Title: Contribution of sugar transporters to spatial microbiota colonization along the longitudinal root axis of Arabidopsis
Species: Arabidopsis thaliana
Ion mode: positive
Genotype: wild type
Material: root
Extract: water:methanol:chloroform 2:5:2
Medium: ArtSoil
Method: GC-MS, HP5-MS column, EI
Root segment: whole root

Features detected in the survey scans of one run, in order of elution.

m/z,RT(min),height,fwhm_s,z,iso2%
159.081,11.26,4.1e3,2,-,-
231.138,11.26,3.8e3,2,-,-
127.109,11.26,3.7e3,2,-,-
139.109,11.26,3.4e3,2,-,-
245.152,11.26,3.4e3,2,-,-
215.064,11.27,3.3e3,2,-,-
171.074,11.27,2.4e4,2,1,-
100.020,11.27,1.3e4,2,1,-
329.135,11.27,7.2e3,2,1,18
199.068,11.27,5.7e3,1,1,11
189.084,11.27,3.3e3,1,-,-
155.097,11.30,2.7e4,2,-,-
156.088,11.30,6.5e3,3,-,-
83.059,11.30,6.7e3,3,-,-
263.179,11.33,2.3e4,2,1,7
278.201,11.33,3.6e3,2,1,7
221.081,11.34,3.3e3,3,-,-
120.079,11.35,6.2e3,2,1,-
148.064,11.37,1.6e4,20,-,-
131.034,11.37,9.2e3,19,-,-
66.020,11.37,4.7e3,4,-,-
239.052,11.38,4.9e3,2,1,-
447.102,11.40,3.9e3,2,1,26
292.129,11.41,1.6e4,2,1,16
220.091,11.41,6.3e3,2,-,-
205.103,11.41,4.0e3,2,-,-
217.103,11.41,5.5e3,2,1,12
117.034,11.41,4.4e3,2,-,-
78.021,11.46,8.9e3,19,-,-
107.016,11.49,4.3e3,85,-,-
355.064,11.50,6.4e3,2,1,26
324.981,11.50,3.5e3,2,1,-
266.997,11.50,3.3e3,2,-,-
207.029,11.50,1.2e4,2,1,16
295.097,11.50,8.8e3,2,1,21
341.012,11.50,7.3e3,2,1,25
219.119,11.51,6.2e3,2,-,-
217.072,11.56,1.9e4,1,-,-
220.090,11.56,6.9e3,2,-,-
292.128,11.57,1.5e4,2,1,16
